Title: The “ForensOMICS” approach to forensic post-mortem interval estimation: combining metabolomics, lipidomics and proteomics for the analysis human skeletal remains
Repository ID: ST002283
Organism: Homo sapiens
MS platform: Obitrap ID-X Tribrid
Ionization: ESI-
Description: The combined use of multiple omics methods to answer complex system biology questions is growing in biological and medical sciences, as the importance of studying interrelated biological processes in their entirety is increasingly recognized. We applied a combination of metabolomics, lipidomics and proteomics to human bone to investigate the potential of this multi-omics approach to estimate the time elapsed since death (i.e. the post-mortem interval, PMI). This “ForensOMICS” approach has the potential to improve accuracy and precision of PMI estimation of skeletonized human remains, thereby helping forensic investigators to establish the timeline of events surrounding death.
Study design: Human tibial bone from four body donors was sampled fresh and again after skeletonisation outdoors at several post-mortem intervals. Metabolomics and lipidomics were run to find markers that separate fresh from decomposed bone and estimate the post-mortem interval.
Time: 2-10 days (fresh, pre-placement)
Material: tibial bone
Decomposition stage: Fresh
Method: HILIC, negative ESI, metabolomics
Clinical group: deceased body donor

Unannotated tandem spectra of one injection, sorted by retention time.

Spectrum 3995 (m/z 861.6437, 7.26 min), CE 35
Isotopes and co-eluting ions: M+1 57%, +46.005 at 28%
125.991 64
132.958 72
159.019 75
281.247 100
421.788 91

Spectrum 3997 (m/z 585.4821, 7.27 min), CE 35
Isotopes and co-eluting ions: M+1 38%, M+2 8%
82.919 71
86.868 75
102.105 75
105.915 77
126.115 72
134.001 86
139.006 100
163.027 77
354.974 80

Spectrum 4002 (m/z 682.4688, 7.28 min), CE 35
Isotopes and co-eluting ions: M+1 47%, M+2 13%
100.933 78
115.920 57
158.974 100

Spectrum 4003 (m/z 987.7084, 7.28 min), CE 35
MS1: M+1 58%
105.032 19
125.008 19
209.022 27
227.037 29
241.892 27
279.231 100
293.210 47
293.977 28
424.404 32
684.354 27
941.782 48

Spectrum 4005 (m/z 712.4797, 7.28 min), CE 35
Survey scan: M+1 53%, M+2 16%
100.934 85
115.921 59
120.054 15
153.184 21
158.976 100
291.290 20
305.857 18

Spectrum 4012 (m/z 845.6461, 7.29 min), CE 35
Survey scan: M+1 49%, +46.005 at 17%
100.933 11
119.852 10
129.845 10
158.974 15
181.122 16
225.111 18
237.814 14
264.915 13
281.159 13
281.247 60
310.112 14
331.080 14
454.344 16
845.644 100

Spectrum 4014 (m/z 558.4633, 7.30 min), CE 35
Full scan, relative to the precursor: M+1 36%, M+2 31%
72.779 8
86.260 9
122.723 11
173.401 70
173.410 100
236.969 9
558.464 26

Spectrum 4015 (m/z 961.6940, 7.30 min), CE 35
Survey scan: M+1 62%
100.903 21
112.105 25
139.083 29
253.215 90
287.710 32
293.211 100
334.992 37
515.138 36

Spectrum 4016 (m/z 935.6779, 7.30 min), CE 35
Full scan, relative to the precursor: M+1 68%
144.092 65
144.183 62
163.794 79
227.200 87
435.420 85
485.296 87
509.696 100
557.369 86
698.520 95

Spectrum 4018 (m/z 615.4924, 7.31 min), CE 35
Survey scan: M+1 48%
82.904 100
156.960 91
159.812 83
186.870 84
215.898 88
244.731 79
281.856 87

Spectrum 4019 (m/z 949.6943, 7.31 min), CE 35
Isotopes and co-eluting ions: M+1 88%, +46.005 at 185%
102.085 41
103.917 48
104.114 55
109.928 46
119.922 59
120.082 55
136.926 58
159.901 62
174.025 70
215.184 88
311.335 91
926.292 100

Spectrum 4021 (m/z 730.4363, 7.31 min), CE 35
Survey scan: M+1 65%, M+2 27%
158.975 8
190.135 5
208.945 5
225.259 5
355.315 5
375.240 5
376.241 6
462.288 41
463.290 50
552.337 24
553.341 74
594.386 13
595.388 67
685.438 100

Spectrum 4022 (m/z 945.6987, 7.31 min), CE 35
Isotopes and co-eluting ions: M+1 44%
102.138 40
102.876 50
117.911 56
205.177 72
242.751 69
250.080 84
262.912 76
289.930 80
407.752 77
605.988 89
917.618 100

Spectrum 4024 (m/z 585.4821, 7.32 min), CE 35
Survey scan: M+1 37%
79.949 70
108.086 67
139.006 100
187.922 58
210.885 66
228.290 65
291.005 67
291.341 63
313.234 70

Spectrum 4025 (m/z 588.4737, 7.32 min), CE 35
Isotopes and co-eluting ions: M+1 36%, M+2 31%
90.915 13
112.985 16
263.182 16
280.893 13
297.002 13
317.365 15
320.063 15
415.975 14
552.498 78
588.474 100

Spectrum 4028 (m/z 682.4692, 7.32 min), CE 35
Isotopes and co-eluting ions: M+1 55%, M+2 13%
100.933 80
115.920 57
147.817 7
158.974 100
161.054 6
180.923 7
222.282 8
244.181 8
250.918 7
452.823 7

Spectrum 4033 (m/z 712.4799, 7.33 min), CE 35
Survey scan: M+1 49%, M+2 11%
100.934 78
115.921 81
158.976 100
285.910 17
345.305 16
565.094 17

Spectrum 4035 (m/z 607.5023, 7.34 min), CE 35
195.138 6
207.065 5
219.138 17
223.133 43
247.133 28
251.055 5
263.127 9
267.268 6
280.094 16
291.122 26
293.174 5
337.164 100
504.344 14
561.416 11

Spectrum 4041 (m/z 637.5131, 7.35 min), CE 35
77.896 40
98.910 40
108.883 50
112.985 100
122.062 46
151.057 42
220.134 50
505.318 45
551.902 48

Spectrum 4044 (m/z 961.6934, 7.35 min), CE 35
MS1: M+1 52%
104.862 27
105.119 43
134.835 35
135.837 34
144.147 33
184.146 37
192.982 41
231.265 51
247.096 45
253.215 100
260.270 51
262.013 56
311.323 43
395.039 45

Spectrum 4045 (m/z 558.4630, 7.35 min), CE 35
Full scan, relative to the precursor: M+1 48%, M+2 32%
78.036 85
103.016 83
105.029 100
195.007 94
238.150 84
286.838 90
293.168 83
298.116 90
327.317 81
394.400 85
447.161 86
480.708 89

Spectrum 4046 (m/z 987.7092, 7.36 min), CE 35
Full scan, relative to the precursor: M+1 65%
279.231 100
291.194 18
293.211 31
295.226 30
422.509 21
547.961 17
658.476 16
683.392 14
795.170 14
941.772 22

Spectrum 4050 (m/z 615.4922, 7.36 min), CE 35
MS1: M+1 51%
95.133 80
119.030 89
120.090 84
132.091 100
136.096 92
391.069 91
499.082 93
511.381 87

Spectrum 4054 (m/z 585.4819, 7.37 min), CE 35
96.959 45
100.930 42
139.006 100
293.298 43
336.835 44
489.080 48
539.561 43

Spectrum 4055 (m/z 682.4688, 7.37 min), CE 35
80.048 71
112.985 76
131.174 79
158.974 94
364.356 80
368.183 88
475.577 85
543.704 100
548.753 95

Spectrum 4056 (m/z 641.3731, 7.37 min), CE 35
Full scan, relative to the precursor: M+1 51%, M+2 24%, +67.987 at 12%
337.040 16
463.272 34
465.272 100
506.317 20
507.317 73
597.370 71

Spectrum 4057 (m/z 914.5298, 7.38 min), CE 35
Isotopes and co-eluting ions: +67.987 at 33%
93.123 20
112.985 100
146.071 32
147.015 39
154.150 38
311.695 42
493.998 46
645.647 44
868.594 68

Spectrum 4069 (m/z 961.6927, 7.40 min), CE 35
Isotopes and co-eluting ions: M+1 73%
123.844 34
123.888 36
155.859 38
214.949 42
240.749 50
253.216 100
358.203 48
448.651 48
549.403 53
783.394 51
946.150 49

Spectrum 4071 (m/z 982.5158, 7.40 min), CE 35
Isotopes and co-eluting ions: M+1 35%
112.985 100
118.924 26
132.153 33
349.083 46
364.704 39
383.316 46
391.281 36
414.447 40
415.209 40
447.842 39
516.524 42
622.725 48
678.868 46
686.398 43

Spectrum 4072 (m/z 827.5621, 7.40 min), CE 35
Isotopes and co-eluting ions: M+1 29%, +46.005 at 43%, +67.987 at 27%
94.964 17
96.959 56
97.065 21
100.933 22
105.847 20
166.955 27
169.795 29
288.145 36
311.276 36
421.717 35
604.557 46
637.523 40
827.560 100

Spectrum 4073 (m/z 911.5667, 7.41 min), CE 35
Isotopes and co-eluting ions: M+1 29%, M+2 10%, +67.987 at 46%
94.125 8
95.046 9
99.888 7
112.985 100
146.866 12
180.973 13
242.095 16
244.058 16
278.302 15
316.734 16
400.337 16
413.209 17
447.295 19
715.573 61

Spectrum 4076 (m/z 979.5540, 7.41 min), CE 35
102.962 24
110.980 22
112.985 100
135.112 25
183.830 26
209.902 26
242.157 27
248.959 49
266.310 28
274.725 31
293.959 29
406.923 29

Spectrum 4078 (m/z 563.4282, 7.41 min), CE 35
105.084 28
155.803 28
158.975 53
216.154 29
275.983 31
277.033 34
325.726 30
353.304 31
366.038 29
563.429 100

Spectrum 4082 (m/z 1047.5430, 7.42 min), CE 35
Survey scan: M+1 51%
112.985 100
147.862 44
157.160 41
208.900 48
210.086 54
239.103 53
248.959 81
406.016 53
981.213 77
981.326 60

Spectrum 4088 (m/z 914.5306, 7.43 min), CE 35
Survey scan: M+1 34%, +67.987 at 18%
112.985 100
164.186 60
167.145 56
231.918 55
248.960 66
281.247 95
283.278 66
288.090 71
438.807 59
451.843 63
557.965 74
768.683 77
868.589 82
884.485 81

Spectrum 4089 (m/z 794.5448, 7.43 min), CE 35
89.949 15
109.068 17
111.081 16
119.836 18
209.947 23
255.232 54
281.247 100
398.122 25
744.550 76
748.578 87

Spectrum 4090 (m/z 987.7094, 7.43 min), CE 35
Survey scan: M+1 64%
119.153 11
130.998 18
197.029 18
222.057 17
279.231 100
293.211 61
309.207 19
314.818 17
549.581 20

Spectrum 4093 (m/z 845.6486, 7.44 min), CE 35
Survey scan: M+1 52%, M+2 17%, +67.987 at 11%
89.092 18
112.985 100
112.989 24
117.859 27
125.997 35
155.833 30
247.129 35
269.066 35
281.247 48
332.144 34
370.806 40
583.409 44

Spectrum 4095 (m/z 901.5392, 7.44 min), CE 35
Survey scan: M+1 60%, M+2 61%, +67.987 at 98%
102.956 78
112.985 34
187.908 33
325.296 38
715.573 100
746.280 41
830.531 41

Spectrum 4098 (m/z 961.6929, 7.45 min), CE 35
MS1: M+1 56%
103.977 40
138.963 57
148.150 58
164.029 69
224.253 67
276.023 71
672.190 88
797.062 100

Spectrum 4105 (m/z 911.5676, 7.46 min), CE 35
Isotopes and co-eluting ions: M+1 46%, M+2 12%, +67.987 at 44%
112.985 100
117.945 5
168.042 9
180.972 21
196.974 5
256.957 5
282.051 6
341.729 5
343.199 6
363.075 6
449.991 6
715.574 57
890.475 8

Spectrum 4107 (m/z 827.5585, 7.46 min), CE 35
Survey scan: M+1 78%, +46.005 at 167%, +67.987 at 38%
96.959 100
101.971 13
114.149 11
153.038 14
153.951 12
166.990 15
214.043 16
229.101 15
239.915 17
324.378 19
546.799 20
633.337 20
767.604 26
827.557 47

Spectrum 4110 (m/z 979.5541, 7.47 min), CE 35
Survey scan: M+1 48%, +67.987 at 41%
112.985 100
113.975 11
147.960 14
166.850 17
242.893 16
248.960 36
263.293 18
282.734 21
437.309 18
471.505 18
915.960 19

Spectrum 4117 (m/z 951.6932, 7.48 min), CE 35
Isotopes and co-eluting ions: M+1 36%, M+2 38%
97.020 3
105.095 4
122.154 4
142.157 4
143.033 5
159.822 5
184.843 7
388.909 7
409.110 7
565.069 8
951.691 100

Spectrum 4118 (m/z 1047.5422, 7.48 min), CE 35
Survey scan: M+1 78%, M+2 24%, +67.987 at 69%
104.002 26
112.985 100
204.120 33
248.958 69
255.018 35
335.824 35
461.414 36
509.219 34
578.900 37
711.837 38
725.126 37
905.656 40

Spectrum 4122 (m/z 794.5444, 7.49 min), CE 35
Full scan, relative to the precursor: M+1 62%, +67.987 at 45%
147.878 14
255.231 42
281.247 79
325.777 20
371.248 17
482.309 16
586.851 18
623.364 17
633.682 19
668.959 18
744.551 100
748.578 26
781.784 19
794.543 18

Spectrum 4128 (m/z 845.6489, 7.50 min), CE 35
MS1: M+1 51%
89.951 38
98.902 47
110.995 62
111.864 67
112.909 59
121.067 58
145.837 76
162.091 80
175.826 99
191.814 89
230.221 86
386.924 100
453.747 91
509.895 92

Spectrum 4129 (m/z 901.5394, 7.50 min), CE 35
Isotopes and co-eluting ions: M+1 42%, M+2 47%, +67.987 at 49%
102.956 90
162.063 48
210.202 58
308.779 65
313.923 58
527.869 58
715.569 100
747.949 62
868.251 73

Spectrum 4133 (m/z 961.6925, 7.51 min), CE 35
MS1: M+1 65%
115.038 52
132.146 60
233.786 78
248.805 77
255.232 84
366.404 74
702.161 100

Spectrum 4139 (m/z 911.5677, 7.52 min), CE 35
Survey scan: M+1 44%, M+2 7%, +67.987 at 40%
112.144 11
112.985 100
124.112 13
163.003 14
253.826 15
265.259 18
297.860 19
325.189 16
342.719 17
403.081 15
499.728 18
646.140 17
715.574 36
882.216 20

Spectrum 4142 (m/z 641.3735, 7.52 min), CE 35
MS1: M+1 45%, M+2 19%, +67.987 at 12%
93.868 14
128.893 12
166.924 16
167.078 16
224.743 13
346.982 15
464.274 22
465.271 78
469.959 15
471.071 15
506.321 25
507.319 68
579.073 14
597.368 100

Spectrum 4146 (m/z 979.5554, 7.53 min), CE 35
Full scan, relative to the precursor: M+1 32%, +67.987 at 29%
112.985 100
120.122 51
153.896 44
156.861 46
235.752 55
264.133 67
273.783 54
284.082 57
373.870 60
554.974 62
618.422 69
865.357 64
907.063 63
933.670 74

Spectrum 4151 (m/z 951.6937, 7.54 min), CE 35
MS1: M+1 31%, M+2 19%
99.883 4
129.106 6
156.998 8
184.140 7
248.029 10
265.869 9
270.859 9
324.711 9
362.225 9
502.750 9
951.692 100

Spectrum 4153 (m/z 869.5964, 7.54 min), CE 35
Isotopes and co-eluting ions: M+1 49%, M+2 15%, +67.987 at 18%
91.923 13
112.985 100
121.870 17
130.061 16
142.116 20
199.905 22
291.954 26
294.932 25
330.106 23
460.208 31
741.588 55

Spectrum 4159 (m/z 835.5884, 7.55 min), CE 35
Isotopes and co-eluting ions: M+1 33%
169.853 6
174.973 7
343.062 8
685.490 8
699.556 100
723.954 9
789.608 42

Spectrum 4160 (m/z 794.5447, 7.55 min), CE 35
107.069 20
111.081 25
157.180 24
204.940 27
228.100 32
254.736 31
255.231 55
319.154 30
333.031 34
372.173 34
458.378 29
748.578 100

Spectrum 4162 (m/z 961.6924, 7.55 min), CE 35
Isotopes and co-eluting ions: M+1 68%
105.118 64
185.776 53
192.979 60
255.231 100
272.287 67
313.342 62
313.959 68
338.085 71
347.063 71
443.138 73
501.198 69
679.479 69
835.361 63
918.959 70

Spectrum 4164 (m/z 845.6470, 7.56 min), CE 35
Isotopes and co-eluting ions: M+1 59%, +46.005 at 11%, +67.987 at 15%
99.939 46
106.897 48
140.115 81
175.192 92
193.795 67
212.947 83
627.953 100
816.089 95

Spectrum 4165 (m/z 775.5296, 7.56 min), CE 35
168.042 16
715.572 100
775.530 4

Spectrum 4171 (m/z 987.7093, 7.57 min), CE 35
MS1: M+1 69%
131.065 34
137.916 29
185.897 34
213.895 35
259.957 46
267.736 37
279.231 61
281.247 100
293.211 36
344.651 39
721.365 44
823.923 44
853.955 43
941.782 52

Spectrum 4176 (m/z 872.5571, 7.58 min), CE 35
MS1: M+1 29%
112.985 99
118.063 60
151.830 55
250.245 75
303.127 97
322.309 85
328.690 83
497.932 87
512.295 86
570.306 96
628.543 98
751.169 92
804.562 100

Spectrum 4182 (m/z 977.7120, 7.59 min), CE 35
107.061 5
125.004 6
150.972 6
267.770 7
362.822 8
433.403 8
556.782 9
602.463 9
702.531 10
977.707 100

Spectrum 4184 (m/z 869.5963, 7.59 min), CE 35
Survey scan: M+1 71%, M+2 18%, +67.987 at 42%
108.127 19
110.959 22
112.985 100
134.840 23
139.133 25
226.095 28
326.376 31
393.818 37
438.838 41
464.783 34
471.077 34
497.607 33
504.938 41
741.583 66

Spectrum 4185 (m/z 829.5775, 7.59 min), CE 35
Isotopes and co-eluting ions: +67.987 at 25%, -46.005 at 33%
93.894 7
97.111 6
104.026 8
125.096 26
181.055 8
356.042 13
419.134 13
611.204 12
689.007 13
761.588 27
769.610 99
803.343 11
829.577 100

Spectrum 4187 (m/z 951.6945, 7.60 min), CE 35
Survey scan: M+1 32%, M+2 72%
110.102 10
120.077 10
156.816 13
161.106 14
179.954 13
195.868 14
286.095 15
676.924 16
681.059 16
951.692 100

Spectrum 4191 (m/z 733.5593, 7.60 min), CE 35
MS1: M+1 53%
113.024 100
131.034 8
281.247 38
463.284 10
464.285 10
469.314 32
528.326 8
555.334 15
595.382 8
627.515 13
674.372 8
687.431 38
687.576 12
733.559 53

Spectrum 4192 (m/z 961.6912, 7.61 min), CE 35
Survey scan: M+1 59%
127.162 68
161.854 62
181.987 80
239.979 86
285.103 79
330.738 77
372.922 100
436.885 96
479.764 79
568.682 97
579.756 85
730.290 100
887.317 92
916.645 97

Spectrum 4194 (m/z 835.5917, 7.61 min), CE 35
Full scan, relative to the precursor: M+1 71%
143.872 7
161.193 8
170.008 9
175.972 8
176.072 9
199.143 8
224.136 8
244.255 9
395.094 9
397.284 11
662.032 11
699.557 100
741.347 10
789.607 44

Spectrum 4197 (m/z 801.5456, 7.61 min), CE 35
168.042 12
741.588 100
801.545 7

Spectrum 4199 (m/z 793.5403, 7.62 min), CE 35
106.875 29
113.083 30
120.152 29
177.835 29
193.006 36
215.832 37
255.108 37
255.231 73
301.165 34
485.344 46
577.027 38
634.117 39
747.573 100
793.532 68

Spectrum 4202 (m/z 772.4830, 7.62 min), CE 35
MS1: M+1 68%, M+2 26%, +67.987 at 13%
100.933 12
111.081 26
158.974 16
173.081 15
229.106 10
279.231 36
281.247 32
462.286 30
463.287 53
509.347 20
511.361 26
594.381 25
595.383 100
727.480 61

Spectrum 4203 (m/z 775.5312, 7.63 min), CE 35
168.042 13
225.236 4
352.787 5
418.081 5
445.364 5
463.286 6
503.032 5
526.646 5
597.380 7
615.752 6
715.573 100
729.472 9

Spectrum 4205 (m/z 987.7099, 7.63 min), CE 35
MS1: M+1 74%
116.965 16
136.870 18
139.071 23
143.976 18
191.173 26
281.247 100
291.195 43
371.890 26
441.788 29
521.973 25
735.802 25
941.783 29
980.944 31

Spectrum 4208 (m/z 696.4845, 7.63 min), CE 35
87.898 20
100.933 100
105.104 30
115.920 42
148.815 21
158.974 60
212.922 21
345.125 22
393.691 25

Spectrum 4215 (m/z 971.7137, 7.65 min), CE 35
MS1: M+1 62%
144.953 72
144.960 68
156.974 66
225.174 71
271.125 71
279.229 80
284.874 81
293.211 98
299.880 83
352.851 76
389.247 100
522.512 80
800.430 87
936.437 85

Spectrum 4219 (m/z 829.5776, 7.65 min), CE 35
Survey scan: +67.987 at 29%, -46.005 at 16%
125.096 29
187.096 14
209.077 9
212.130 8
253.216 22
255.231 9
261.131 8
279.231 10
281.247 33
525.376 16
613.883 8
761.590 43
769.611 33
829.578 100

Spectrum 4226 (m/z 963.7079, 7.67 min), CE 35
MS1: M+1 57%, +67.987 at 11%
110.975 42
125.860 47
148.113 43
161.128 51
281.247 57
412.946 72
502.029 60
795.563 100
864.860 76
930.740 76

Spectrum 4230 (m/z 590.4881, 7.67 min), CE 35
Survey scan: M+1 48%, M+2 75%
112.014 83
132.026 85
159.051 100
172.888 85
177.209 86
244.152 95
322.111 93
340.289 93

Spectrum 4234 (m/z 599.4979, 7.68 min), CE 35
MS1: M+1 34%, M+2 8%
138.005 20
306.738 19
324.903 20
366.820 22
367.419 20
397.923 20
443.031 22
463.271 100
474.810 20
553.320 73

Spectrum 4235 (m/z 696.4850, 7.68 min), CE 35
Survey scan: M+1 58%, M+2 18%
100.933 92
115.920 55
158.974 100

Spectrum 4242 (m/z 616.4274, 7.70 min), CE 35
78.918 24
375.237 16
462.285 13
480.295 100
554.315 9
570.344 59

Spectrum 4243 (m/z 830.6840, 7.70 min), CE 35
220.146 5
221.153 16
236.104 14
279.231 82
281.247 16
283.262 30
293.174 12
508.338 5
770.566 100

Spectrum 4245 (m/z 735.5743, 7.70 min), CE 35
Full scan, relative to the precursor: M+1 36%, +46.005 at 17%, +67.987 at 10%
125.096 81
187.096 30
219.988 15
253.216 39
255.231 43
281.246 30
310.353 15
399.259 16
497.347 20
499.361 28
525.377 33
621.253 19
632.954 22
735.574 100

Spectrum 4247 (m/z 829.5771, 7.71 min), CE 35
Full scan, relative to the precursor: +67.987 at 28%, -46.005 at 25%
125.096 28
135.910 9
178.979 9
187.096 13
212.016 12
261.133 14
281.246 19
374.122 13
497.346 19
696.409 12
761.590 30
769.609 29
809.210 11
829.578 100

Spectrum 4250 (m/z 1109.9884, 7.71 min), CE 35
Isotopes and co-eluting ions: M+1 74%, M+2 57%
137.095 5
248.151 6
270.298 6
307.151 6
397.930 6
427.441 8
572.479 100
749.892 8
795.866 7

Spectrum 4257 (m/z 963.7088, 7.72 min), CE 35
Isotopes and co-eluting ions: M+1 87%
108.977 47
130.985 63
148.981 59
181.137 93
195.951 77
207.021 71
287.301 85
474.751 80
501.189 100
829.736 76
920.602 83

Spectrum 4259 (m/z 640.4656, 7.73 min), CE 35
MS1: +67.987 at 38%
102.956 100
161.989 13
175.948 14
237.123 12
246.888 14
274.896 12

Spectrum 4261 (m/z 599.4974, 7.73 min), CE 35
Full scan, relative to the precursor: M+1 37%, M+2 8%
79.094 24
115.962 26
118.081 25
172.122 25
236.276 27
361.362 28
362.215 27
446.367 31
463.272 100
470.211 25
481.288 29
524.621 25
553.323 54

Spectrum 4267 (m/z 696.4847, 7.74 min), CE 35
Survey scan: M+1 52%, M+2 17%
100.933 79
115.920 58
158.974 100

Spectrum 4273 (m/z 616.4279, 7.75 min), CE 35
78.918 35
375.237 18
462.284 13
480.295 100
480.334 4
554.312 7
570.344 65

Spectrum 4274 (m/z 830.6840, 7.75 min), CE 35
125.096 23
136.970 8
220.145 26
221.153 96
236.104 100
255.231 10
279.231 62
281.247 10
283.263 21
293.174 80
300.227 8
381.020 10
684.836 10
770.567 67
